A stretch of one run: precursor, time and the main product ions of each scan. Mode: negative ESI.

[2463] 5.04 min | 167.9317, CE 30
mass: 61.9883,76.9701,82.9542,84.9512,125.0972,149.0095,150.9886,167.9319
I: 77,5,100,11,5,5,2,3

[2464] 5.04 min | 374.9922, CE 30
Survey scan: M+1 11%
mass: 59.0138,61.9883,82.9541,174.9924,217.0029,218.0060,226.9868,274.8810,292.8920,314.8725,315.8731,374.9907
I: 32,19,2,19,100,7,3,8,6,10,2,4

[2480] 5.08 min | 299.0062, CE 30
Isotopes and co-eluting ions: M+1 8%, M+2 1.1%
mass: 59.0138,174.9924,217.0029,218.0062,297.1531,297.2431
I: 54,23,100,8,3,3

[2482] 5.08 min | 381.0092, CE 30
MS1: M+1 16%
mass: 59.0137,61.9883,174.9923,217.0029,218.0063,283.2654,297.1533
I: 17,32,10,100,7,5,3

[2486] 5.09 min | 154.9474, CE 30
mass: 59.0138,60.0170,154.9473
I: 100,3,35

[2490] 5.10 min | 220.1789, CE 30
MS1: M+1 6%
mass: 59.0138,60.0172,61.0181,61.9883,123.9020,154.9468,172.9575,174.9924,175.9952,176.9877,176.9982,178.9853,218.0062,220.1788
I: 100,8,9,15,6,3,3,6,6,4,3,28,5,59

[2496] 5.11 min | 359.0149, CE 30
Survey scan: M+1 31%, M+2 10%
mass: 57.0344,59.0138,61.9883,112.9857,169.2037,174.9923,176.9289,192.9578,194.9401,194.9560,201.0255,202.0272,202.9875,217.0028,217.0242,218.0060,224.1930,232.9241,276.9416,304.9642
I: 2,54,22,4,2,22,4,3,6,3,26,4,17,100,3,6,2,11,3,6

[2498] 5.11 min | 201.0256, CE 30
mass: 59.0138,60.0171,157.0354,159.0146,174.9922,199.1706,201.0254
I: 100,2,7,6,6,3,19

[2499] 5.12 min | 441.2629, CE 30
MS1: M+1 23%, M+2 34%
mass: 59.0138,61.9884,82.9539,174.9928,201.0253,202.9877,217.0029,217.0235,218.0066,274.8808,292.8924,359.0143,360.0150,360.9769,370.8690
I: 71,67,13,11,15,29,100,5,6,9,19,16,7,13,26

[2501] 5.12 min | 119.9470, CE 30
mass: 59.0138,61.9883,93.0346,118.0411,119.9469
I: 26,100,6,2,3

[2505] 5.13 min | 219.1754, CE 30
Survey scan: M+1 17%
mass: 59.0138,60.0172,61.0180,61.9883,174.9924,175.9958,176.9970,178.9851,217.0029,219.1753
I: 100,12,3,5,35,10,2,5,24,95

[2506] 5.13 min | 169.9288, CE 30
mass: 61.9883,82.9541,84.9512,89.0244,125.0971,127.1129,153.0924,169.9279
I: 100,78,73,2,9,3,3,2

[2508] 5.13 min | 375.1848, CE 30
mass: 59.0138,61.9883,82.9540,159.0843,174.9923,217.0029,218.0065,226.9866,274.8810,291.0911,292.0927,292.8922,314.8730,317.0368,359.1535,360.1553,361.1540,375.1853
I: 31,13,3,4,17,100,7,10,6,62,18,4,7,2,58,21,4,4

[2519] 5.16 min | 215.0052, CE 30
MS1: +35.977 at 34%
mass: 59.0138,154.9473,174.9924
I: 100,12,49

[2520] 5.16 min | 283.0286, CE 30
mass: 59.0138,60.0170,61.9882,157.0356,159.0141,174.9915,200.9450,201.0254,202.0271,202.9872,203.0235,217.0034,281.2166,281.2486
I: 57,2,2,6,3,7,5,100,22,13,5,7,3,71

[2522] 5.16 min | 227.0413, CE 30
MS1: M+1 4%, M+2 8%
mass: 59.0138,60.0172,167.0204
I: 100,3,4

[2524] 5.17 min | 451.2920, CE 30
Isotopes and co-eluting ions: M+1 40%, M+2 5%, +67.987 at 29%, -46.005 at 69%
mass: 59.0137,61.9883,113.9724,166.0005,245.0662,261.8127,270.9261,353.0149,370.8698,390.8616,392.8510,405.2851,413.8268,414.8213,432.7063
I: 18,100,4,4,5,5,9,5,39,6,25,9,7,5,5

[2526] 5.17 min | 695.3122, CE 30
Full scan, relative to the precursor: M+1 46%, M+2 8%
mass: 59.0138,60.0170,78.9590,695.3120
I: 100,2,2,18

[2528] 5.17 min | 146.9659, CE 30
mass: 61.9883
I: 100

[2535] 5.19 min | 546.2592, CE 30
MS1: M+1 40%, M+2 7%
mass: 59.0138,61.9883,141.0166
I: 4,100,3

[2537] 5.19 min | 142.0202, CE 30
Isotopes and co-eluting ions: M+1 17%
mass: 59.0138,60.0171
I: 100,3

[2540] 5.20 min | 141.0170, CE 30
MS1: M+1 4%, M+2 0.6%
mass: 59.0138,60.0171
I: 100,3

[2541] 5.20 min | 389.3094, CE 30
mass: 59.0138,60.0171
I: 100,2

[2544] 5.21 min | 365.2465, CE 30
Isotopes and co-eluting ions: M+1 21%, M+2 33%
mass: 59.0137,61.9884,112.9856,174.9922,200.9442,201.0256,202.0272,202.9874,203.0224,217.0027,232.9238,269.2473,274.8810,275.8802,276.8779,283.2633,284.2679,292.8914,293.8904,294.8893,304.9638,310.9019
I: 21,19,15,5,4,29,8,26,4,22,14,4,56,9,6,16,5,100,18,13,9,5

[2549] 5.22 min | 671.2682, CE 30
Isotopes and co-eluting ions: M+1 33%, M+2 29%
mass: 50.9328,52.0620,59.0137,61.9884,62.9736,65.0660,68.9954,91.9183,112.9861,141.0163,167.1348,616.3672,617.1342,671.2656
I: 15,14,50,100,15,17,20,22,34,17,15,23,18,71

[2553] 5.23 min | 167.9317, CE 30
mass: 61.9883,76.9700,82.9542,84.9512,94.9806,125.0972,149.0095,150.9888,167.9316
I: 74,6,100,11,2,7,5,2,4

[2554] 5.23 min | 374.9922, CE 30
mass: 59.0138,61.9883,82.9540,159.0844,174.9922,217.0029,218.0063,226.9871,274.8804,275.8801,291.0911,292.0920,292.8923,314.8737,315.8726,359.1537,360.1547,374.9915
I: 34,12,2,3,19,100,7,4,6,2,49,14,5,8,2,56,18,3

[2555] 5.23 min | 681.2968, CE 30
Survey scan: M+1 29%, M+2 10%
mass: 59.0138,61.9883,78.9590,91.9159,116.9545,285.1270,386.9596,390.6696,393.7888,681.2916
I: 33,75,100,17,16,18,14,17,17,71

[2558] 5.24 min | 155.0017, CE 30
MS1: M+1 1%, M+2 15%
mass: 59.0138,60.0171,94.9806
I: 100,2,2

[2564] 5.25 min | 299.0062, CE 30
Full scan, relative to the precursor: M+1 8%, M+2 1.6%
mass: 59.0138,174.9924,217.0029,218.0065,297.1524,297.2433
I: 54,23,100,7,3,3

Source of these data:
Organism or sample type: Homo sapiens
Acquired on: Thermo Q Exactive Orbitrap
Study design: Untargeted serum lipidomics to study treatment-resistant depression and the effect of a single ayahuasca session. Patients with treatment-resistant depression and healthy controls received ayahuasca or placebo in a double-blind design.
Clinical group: healthy control
Material: blood serum
Sample: chromatography: Reversed phase; ACQUITY UPLC BEH C18 (50 x 2.1 mm, 1.7 µm); sample source: Blood serum; treatment: C
Data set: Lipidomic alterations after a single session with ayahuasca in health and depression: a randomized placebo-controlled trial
